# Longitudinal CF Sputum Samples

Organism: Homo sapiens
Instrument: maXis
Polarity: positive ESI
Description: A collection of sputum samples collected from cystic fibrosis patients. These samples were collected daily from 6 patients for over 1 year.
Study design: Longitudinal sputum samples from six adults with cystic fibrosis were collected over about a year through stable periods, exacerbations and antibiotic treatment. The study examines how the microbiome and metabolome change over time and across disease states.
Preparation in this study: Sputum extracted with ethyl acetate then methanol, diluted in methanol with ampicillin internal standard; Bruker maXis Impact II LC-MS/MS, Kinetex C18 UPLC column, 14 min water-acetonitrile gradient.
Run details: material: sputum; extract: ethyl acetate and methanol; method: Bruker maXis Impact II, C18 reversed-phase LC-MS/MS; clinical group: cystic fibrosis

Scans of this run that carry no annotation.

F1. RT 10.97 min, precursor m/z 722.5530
722.552=100.0
720.589=3.7
185.077=8.2
184.073=87.1

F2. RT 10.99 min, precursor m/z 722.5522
722.552=100.0
185.076=5.4
184.073=54.9

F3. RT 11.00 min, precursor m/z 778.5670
775.628=4.7
723.487=29.5
722.474=12.1
721.476=59.0
599.495=30.2
598.488=17.6
597.485=65.8
577.516=13.3
576.503=12.0
575.500=26.9
526.323=4.3
467.246=5.1
185.077=8.7
184.073=100.0
164.990=9.4
146.980=91.2
86.095=15.8

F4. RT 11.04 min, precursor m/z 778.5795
775.609=5.5
723.491=48.0
722.481=27.6
721.477=63.5
599.501=52.9
598.489=25.5
597.484=81.5
577.511=21.3
576.494=7.7
575.505=35.7
387.302=4.2
361.277=11.1
203.179=4.6
186.076=4.8
185.080=10.4
184.072=82.1
146.982=100.0
123.116=5.4
86.098=4.2

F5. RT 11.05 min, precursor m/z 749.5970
746.594=5.2
389.314=5.0
361.270=11.2
185.076=10.9
184.073=100.0

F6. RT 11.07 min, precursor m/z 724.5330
724.543=7.2
722.553=42.2
721.591=10.2
682.486=4.9
670.460=4.8
669.443=10.3
668.493=7.4
666.479=7.2
664.458=12.5
587.536=5.1
585.524=18.0
583.509=4.9
562.522=6.8
545.458=13.8
544.518=7.4
542.482=8.6
540.469=7.3
523.472=9.2
483.351=6.5
465.360=5.4
449.901=4.7
447.232=4.5
368.355=4.8
362.293=4.5
361.270=17.3
359.270=6.5
337.274=7.5
291.241=4.8
279.269=4.7
269.223=5.9
185.078=6.7
184.076=100.0
159.120=5.8
146.981=21.4
137.133=5.5
85.030=5.3

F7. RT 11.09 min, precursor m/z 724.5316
722.552=33.6
721.600=15.7
720.596=4.9
681.491=8.8
669.438=7.8
668.491=10.3
667.505=5.2
664.476=6.2
585.523=18.4
545.520=4.3
545.451=9.0
544.505=8.0
543.489=5.2
541.488=6.5
540.458=4.7
523.463=9.3
482.387=4.2
364.251=6.6
361.277=15.4
337.273=11.2
282.279=4.0
264.264=6.5
189.167=4.2
185.080=17.7
184.074=100.0
164.012=7.7
146.981=22.0
124.996=4.2
123.118=5.0
119.083=4.9
107.087=5.0
97.105=6.2

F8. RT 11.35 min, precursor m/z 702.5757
523.519=4.0
522.528=10.8
339.290=10.7
337.270=4.8
184.072=100.0

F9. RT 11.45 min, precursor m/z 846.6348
846.628=71.4
844.594=11.4
843.690=9.2
791.589=6.1
789.566=7.1
788.579=8.2
787.564=39.4
786.532=6.4
785.543=18.9
783.538=6.8
782.559=15.7
781.553=20.2
780.554=17.0
723.493=9.8
719.520=6.9
686.513=9.5
661.564=7.1
649.475=5.7
644.596=7.9
642.596=13.8
631.666=5.9
597.487=5.9
446.396=6.8
430.086=6.0
429.097=6.1
415.056=5.6
371.112=7.6
355.065=19.9
285.014=7.5
251.124=12.7
239.094=6.3
185.079=7.6
184.073=100.0
166.165=8.1
149.125=7.8
146.983=19.0

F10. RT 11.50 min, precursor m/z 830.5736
828.668=5.5
828.584=4.2
810.575=5.9
775.519=9.7
772.600=4.5
651.534=14.6
649.524=4.8
647.488=4.0
645.491=5.3
627.537=4.9
599.504=6.4
466.294=4.4
369.316=5.3
215.062=6.2
185.073=14.6
184.074=100.0
175.106=4.2
164.004=6.6
146.985=11.6
120.964=4.3
113.058=4.5

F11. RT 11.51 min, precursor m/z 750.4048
712.375=10.4
711.377=51.7
710.384=55.7
709.379=100.0
611.534=4.4
571.461=4.3
389.301=7.9
185.077=6.6
184.073=64.4

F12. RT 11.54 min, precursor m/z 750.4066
712.387=16.1
711.379=42.2
710.382=44.5
709.383=100.0
361.270=6.8
185.077=5.9
184.074=42.5

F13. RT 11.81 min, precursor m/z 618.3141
616.585=17.7
615.584=25.9
615.444=6.5
603.465=5.7
580.297=5.4
579.273=11.7
577.278=5.3
525.273=5.1
524.226=12.4
523.230=22.4
523.165=5.8
522.230=21.2
521.226=100.0
520.425=6.0
519.351=5.6
515.369=4.7
432.944=5.9
403.349=5.2
335.062=20.1
334.067=7.5
333.067=62.5
332.896=5.4
317.043=12.9
315.055=19.1
303.233=8.7
288.232=10.2
255.279=6.9
216.007=6.2
207.208=6.7
179.064=7.0
152.115=9.4
95.088=5.2

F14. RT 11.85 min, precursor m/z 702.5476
563.546=4.9
364.264=4.8
340.293=9.9
339.291=24.0
337.275=10.5
335.222=4.8
279.275=4.6
184.073=100.0

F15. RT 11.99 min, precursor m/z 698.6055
647.373=5.2
645.359=7.7
641.504=4.5
639.561=5.0
528.285=5.7
409.212=5.1
371.365=5.1
370.357=4.7
369.347=31.2
364.263=5.2
355.073=5.4
339.287=26.4
337.271=14.9
333.189=7.6
279.265=6.0
277.216=5.3
266.281=5.7
263.163=8.8
261.172=5.6
248.240=7.6
245.225=6.0
233.221=7.3
203.178=7.5
189.099=6.3
184.073=100.0
179.152=7.4
177.160=6.8
176.149=5.5
165.126=7.0
155.115=5.5
149.133=6.4
137.057=6.1
135.115=6.4
121.063=7.3
95.084=5.9

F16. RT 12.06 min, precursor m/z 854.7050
854.710=15.3
852.684=6.6
851.640=4.2
851.584=4.4
850.663=4.3
812.614=4.9
799.521=6.8
794.597=5.8
790.554=6.0
784.559=12.8
783.581=7.1
766.580=4.7
757.538=5.2
725.518=5.0
724.494=5.2
723.483=6.3
673.515=5.7
672.486=6.6
664.514=4.8
408.261=7.3
361.266=5.3
287.264=6.9
278.142=4.5
185.080=10.9
184.106=4.9
184.074=100.0
146.980=14.0

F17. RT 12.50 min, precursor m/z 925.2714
925.264=7.9
923.263=8.7
923.012=44.7
922.010=84.6
465.214=8.8
447.109=16.7
446.137=11.6
445.117=48.4
433.079=9.7
432.093=9.4
431.083=17.6
430.086=18.3
429.136=13.0
429.087=62.3
373.099=22.2
372.170=10.8
372.103=14.7
371.100=98.8
360.037=11.6
359.025=8.6
357.075=24.0
356.068=42.8
355.069=100.0
341.014=23.2
313.166=8.4
305.010=10.7
300.086=8.6
299.060=37.7
297.086=17.6
285.010=8.3
281.050=16.4
226.041=8.5
225.037=8.9
224.055=9.5
223.061=12.8
149.046=9.6

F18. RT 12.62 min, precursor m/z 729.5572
727.603=7.6
727.551=4.9
726.532=4.8
669.466=7.5
589.542=5.7
586.525=9.4
585.527=4.5
545.456=6.2
544.509=8.9
392.283=5.4
390.272=5.5
340.290=8.1
339.291=37.4
338.289=5.6
337.274=22.6
185.071=5.3
184.073=100.0
151.147=5.2
146.984=7.2
121.098=4.5
93.059=4.4

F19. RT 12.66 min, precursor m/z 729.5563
727.574=6.7
669.438=5.1
668.499=5.2
587.537=9.2
585.517=7.8
545.451=9.8
543.483=6.2
523.475=5.1
390.273=9.1
340.293=6.2
339.284=33.8
338.279=4.6
337.267=9.0
247.237=6.4
184.072=100.0
164.015=4.1
146.981=14.8
121.102=4.7

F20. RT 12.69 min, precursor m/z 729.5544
726.532=4.2
668.493=6.9
587.522=4.5
585.514=6.8
545.442=4.9
523.480=5.7
340.293=7.4
339.286=23.1
337.272=17.4
307.298=4.5
184.072=100.0
164.014=4.9
146.980=12.5

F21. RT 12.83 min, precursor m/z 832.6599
832.660=100.0
830.586=9.6
829.632=4.8
828.577=5.0
782.639=4.6
777.551=7.6
776.571=10.5
775.585=6.0
775.523=11.3
774.523=13.2
773.508=11.4
771.492=5.2
768.597=5.2
763.496=7.6
707.490=6.0
653.549=5.0
653.482=5.3
652.532=12.8
651.563=7.0
651.519=13.1
649.507=12.8
645.521=5.4
633.569=6.3
627.721=4.8
583.929=5.7
467.261=4.7
348.224=4.9
250.114=5.3
240.091=6.0
206.069=5.4
184.072=18.9
181.088=6.3
164.988=5.3
158.103=5.0
146.980=11.4
123.079=7.9

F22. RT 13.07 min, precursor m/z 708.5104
664.454=6.1
663.451=9.2
608.392=8.6
607.389=23.6
552.327=5.1
551.328=16.1
495.264=12.0
185.079=8.0
184.073=100.0

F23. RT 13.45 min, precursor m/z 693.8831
693.882=100.0
691.365=10.9
691.118=14.9
690.742=9.6
689.159=13.5
688.852=8.7
673.552=8.5
665.339=8.5
665.020=9.7
663.873=8.1
660.067=7.9
635.587=8.7
630.338=8.9
629.345=13.7
608.263=8.0
587.820=7.8
584.708=8.2
580.676=9.2
548.280=7.9
544.954=8.5
534.654=8.0
439.233=8.1
421.760=8.5
400.706=7.8
359.186=8.0
293.122=8.1
261.161=10.9
258.144=12.3
233.113=8.1
227.106=10.0
199.071=7.7
184.077=16.4
175.124=15.3
173.127=10.4
136.073=13.5
86.100=8.1

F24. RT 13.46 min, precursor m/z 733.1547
733.155=42.7
731.608=5.0
729.521=4.1
729.149=7.5
728.386=4.2
727.536=4.5
725.356=6.4
709.375=5.3
696.775=4.9
693.892=5.2
685.739=4.8
682.356=6.3
629.343=4.5
592.540=6.3
591.571=12.6
589.547=11.0
549.481=4.8
544.823=6.0
392.289=8.2
340.292=11.8
339.286=25.0
337.275=8.2
201.122=5.3
185.072=6.7
184.073=100.0

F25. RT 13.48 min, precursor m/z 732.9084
732.905=100.0
730.589=7.6
730.545=4.1
729.754=4.3
729.599=5.0
729.561=6.3
728.664=8.1
721.751=4.7
708.766=4.0
687.027=4.5
682.303=4.9
667.685=4.0
641.443=5.5
630.037=4.8
629.356=5.8
620.729=4.0
592.570=7.0
591.573=14.9
589.544=6.4
588.557=6.3
578.641=4.1
569.598=4.7
551.642=4.7
544.824=11.3
544.327=4.9
464.749=4.2
392.292=14.9
390.279=4.2
340.288=12.0
339.292=17.2
338.279=4.4
185.071=9.3
184.074=53.6
175.118=10.6
129.100=5.3

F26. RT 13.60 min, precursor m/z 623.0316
623.032=100.0
575.353=8.8
559.011=11.4
558.022=24.8
540.011=66.3
508.758=8.0
483.227=10.1
477.990=37.0
475.989=18.3
457.981=8.4
456.000=9.0
415.976=11.7
414.965=8.4
413.978=17.7
403.235=8.0
395.968=11.9
393.972=15.2
392.195=9.3
381.672=9.0
357.008=9.1
331.954=19.3
325.177=9.3
310.670=11.9
272.939=8.2
252.158=9.8
251.963=10.1
249.991=9.0
245.127=8.6
235.123=12.0
210.016=11.1
173.131=8.7
170.057=8.2
167.977=7.9
147.113=9.4
136.077=16.9
129.100=10.0

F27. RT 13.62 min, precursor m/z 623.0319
623.031=100.0
587.776=7.1
571.717=8.4
569.653=8.4
558.013=12.8
541.007=8.2
540.003=72.0
535.717=6.8
478.998=8.1
477.990=22.9
475.996=24.4
470.671=10.0
467.940=9.6
467.700=6.9
455.991=32.2
454.199=11.1
444.848=8.6
415.970=15.5
413.985=12.8
395.959=7.4
393.979=20.5
374.214=6.9
373.966=10.9
364.763=6.8
362.765=8.1
349.964=8.8
306.927=7.2
306.063=8.3
294.177=10.0
288.946=7.3
247.936=8.8
229.158=6.8
225.140=9.7
141.106=7.4
129.102=24.4
84.085=7.0

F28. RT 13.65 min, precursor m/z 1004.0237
945.981=5.4
945.033=19.6
944.985=6.4
943.988=100.0
904.585=6.1
879.041=5.5
836.184=7.0
806.047=5.6
777.684=6.6
682.899=10.6
657.197=6.4
651.328=6.6
600.329=5.8
574.273=7.2
542.295=8.6
373.125=5.9
330.899=7.5
215.165=6.6
200.099=5.7
187.075=7.9

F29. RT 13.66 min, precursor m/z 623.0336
623.033=82.1
578.923=8.4
558.019=29.2
540.005=100.0
487.718=8.0
482.111=8.3
477.991=39.4
455.987=19.5
446.310=7.2
430.821=6.8
419.137=7.0
415.969=21.9
414.234=7.4
413.982=13.1
408.150=8.5
395.964=17.8
393.975=26.6
376.071=7.5
371.969=14.3
352.948=9.7
351.952=10.0
349.968=8.3
331.960=16.0
329.960=7.9
304.758=7.0
288.944=8.2
270.005=9.1
268.926=7.4
217.103=7.7
206.969=7.7
204.971=10.8
203.008=7.4
202.095=7.0
129.102=7.6
125.989=9.4
116.069=8.0
